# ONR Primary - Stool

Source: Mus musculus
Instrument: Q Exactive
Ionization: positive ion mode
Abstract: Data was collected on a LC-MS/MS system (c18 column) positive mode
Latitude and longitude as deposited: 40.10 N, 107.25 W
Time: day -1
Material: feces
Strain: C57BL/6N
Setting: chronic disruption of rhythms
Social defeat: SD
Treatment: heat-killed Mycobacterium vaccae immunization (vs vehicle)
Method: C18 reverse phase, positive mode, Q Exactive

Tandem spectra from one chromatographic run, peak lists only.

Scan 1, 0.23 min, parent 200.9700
200.9728	21
191.9894	7
190.9886	100
182.9611	1
172.9780	10
163.9944	2
162.9938	26
153.0095	11
144.9831	3
141.1022	1
135.9997	1
134.9988	25
116.9882	4
102.9701	1
84.9597	7

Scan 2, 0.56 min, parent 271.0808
271.0776	44
253.1183	29
225.0750	37
207.0656	43
183.0652	40
179.0688	28
176.1368	28
165.0548	61
163.2066	30
156.0769	30
152.0706	28
151.0400	32
128.1069	54
127.0387	55
123.0443	41
116.0703	30
114.0660	59
110.0712	35
86.0967	29
84.0809	100
72.0812	66
70.0653	59

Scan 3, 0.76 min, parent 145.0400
122.0192	100
118.0648	2
117.0699	4
104.0087	2
100.1117	3
100.0214	2
97.0078	9
86.0965	2
84.9598	11

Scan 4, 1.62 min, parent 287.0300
282.0284	100
264.0179	75
256.0492	11
238.0387	24

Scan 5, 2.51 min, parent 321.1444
321.1456	100
295.0643	6
274.0549	5
235.1075	12
221.0915	6
190.1227	12
135.0548	8
84.0809	11
70.0655	5
61.0601	4

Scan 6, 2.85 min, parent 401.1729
401.1703	100
289.9580	58
285.1373	52
181.0501	89
84.0808	49

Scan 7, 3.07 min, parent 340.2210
340.2209	100
310.2102	13
265.0851	4
253.1889	10
225.9596	3
208.0287	28
182.0497	17
168.9205	2
151.9829	2
130.1022	3
113.1008	3
102.0707	2

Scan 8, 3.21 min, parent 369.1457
369.1461	100
351.1360	3
295.0710	4
245.7900	2
239.0828	16
202.9936	2

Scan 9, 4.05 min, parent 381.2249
381.2199	100
142.8753	5
105.0698	5
95.0856	6
85.0086	5
69.0346	5

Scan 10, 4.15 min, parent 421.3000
421.3056	100
382.7488	8
360.2886	14
303.1952	7
294.2414	8
292.2287	7
186.9368	6
172.1413	8
121.1010	7
107.0848	8
105.0697	8
95.0850	9
84.0808	15
81.0703	8
74.0712	7

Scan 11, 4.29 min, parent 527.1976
527.1983	48
525.6520	4
509.1895	8
472.6747	4
447.2413	51
429.2321	54
412.2260	4
411.2211	100
393.2098	40
393.1613	6
331.0813	34
315.0526	4
300.2930	4
210.9829	4
179.0540	4
132.8482	3
71.8840	3

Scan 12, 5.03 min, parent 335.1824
335.1826	100
256.7791	6
200.8531	7
105.0696	5
99.0806	7
87.0331	5
80.0498	20
